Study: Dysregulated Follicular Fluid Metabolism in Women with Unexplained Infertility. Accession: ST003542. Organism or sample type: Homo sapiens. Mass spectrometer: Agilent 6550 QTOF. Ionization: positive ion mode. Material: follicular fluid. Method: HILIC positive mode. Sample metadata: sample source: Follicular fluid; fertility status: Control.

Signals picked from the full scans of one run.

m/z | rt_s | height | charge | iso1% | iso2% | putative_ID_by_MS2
695.5672 | 1048 | 1.3e4 | - | - | - |
369.3491 | 1051 | 2.7e5 | 1 | 26 | 3 | C27H45+
896.7640 | 1051 | 1.9e5 | 1 | 58 | - |
846.7483 | 1051 | 1.5e5 | 1 | 53 | - |
820.7323 | 1051 | 8.7e4 | 1 | 50 | - |
870.7464 | 1051 | 7.0e4 | 1 | 58 | - |
794.7163 | 1051 | 6.2e4 | 1 | 48 | - | C49H96NO6+
922.7777 | 1051 | 5.3e4 | 1 | 59 | - |
768.7002 | 1051 | 3.6e4 | 1 | 46 | - |
844.7310 | 1051 | 2.9e4 | 1 | 56 | - |
806.7160 | 1051 | 2.8e4 | 1 | 50 | - |
782.7155 | 1051 | 2.7e4 | 1 | 44 | - |
878.7230 | 1051 | 2.4e4 | - | - | - |
920.7626 | 1051 | 2.0e4 | 1 | 60 | - |
903.7332 | 1051 | 1.5e4 | - | - | - |
832.7310 | 1051 | 1.2e4 | 1 | 63 | - |
872.7649 | 1055 | 7.8e5 | 1 | 59 | - |
898.7794 | 1055 | 3.7e5 | 1 | 57 | - |
822.7476 | 1055 | 1.1e5 | 1 | 45 | - |
924.7927 | 1055 | 7.1e4 | 1 | 56 | - |
575.4986 | 1055 | 7.0e4 | 1 | 37 | - |
879.7345 | 1055 | 5.7e4 | 1 | 52 | - |
796.7312 | 1055 | 4.6e4 | 1 | 48 | 12 |
808.7314 | 1055 | 4.0e4 | 1 | 50 | - |
834.7469 | 1055 | 3.3e4 | 1 | 53 | - |
860.7623 | 1055 | 2.1e4 | 1 | 60 | - |
599.4980 | 1055 | 1.8e4 | - | - | - |
549.4824 | 1055 | 1.5e4 | 1 | 42 | - |
523.4671 | 1055 | 1.3e4 | 1 | 38 | - |
853.7184 | 1055 | 1.3e4 | 1 | 53 | - |
920.3026 | 1055 | 1.2e4 | - | - | - |
874.7800 | 1058 | 1.7e6 | 1 | 57 | - |
848.7648 | 1058 | 4.1e5 | 1 | 53 | - |
900.7945 | 1058 | 3.5e5 | 1 | 54 | - |
577.5140 | 1058 | 9.2e4 | 1 | 34 | 11 |
824.7614 | 1058 | 5.5e4 | 1 | 42 | 11 |
601.5139 | 1058 | 4.7e4 | 1 | 39 | - |
926.8068 | 1058 | 4.5e4 | 1 | 48 | - |
603.5287 | 1058 | 3.5e4 | 1 | 38 | 23 |
836.7616 | 1058 | 3.4e4 | 1 | 49 | - |
862.7775 | 1058 | 2.8e4 | 1 | 53 | - |
551.4983 | 1058 | 2.7e4 | 1 | 36 | - |
810.7457 | 1058 | 2.7e4 | 1 | 44 | - |
888.7922 | 1058 | 1.9e4 | 1 | 67 | - |
876.7945 | 1061 | 1.1e6 | 1 | 49 | 21 |
850.7796 | 1061 | 3.8e5 | 1 | 50 | 17 |
902.8095 | 1061 | 2.5e5 | 1 | 54 | - |
864.7914 | 1061 | 1.8e4 | 1 | 55 | 28 |
890.8060 | 1061 | 1.6e4 | 1 | 67 | - |
915.8033 | 1061 | 1.3e4 | 1 | 71 | - |
917.8191 | 1065 | 1.3e4 | 1 | 63 | - |
250.9864 | 1260 | 6.3e5 | 1 | 2 | - |
473.9545 | 1260 | 1.8e5 | - | - | - |
223.9748 | 1260 | 5.9e4 | - | - | - |
265.0014 | 1260 | 5.7e4 | - | - | - |
272.9676 | 1260 | 4.4e4 | - | - | - |
367.0909 | 1260 | 1.9e4 | - | - | - |
294.9490 | 1264 | 1.4e4 | - | - | - |
202.2257 | 1291 | 1.3e4 | - | - | - |
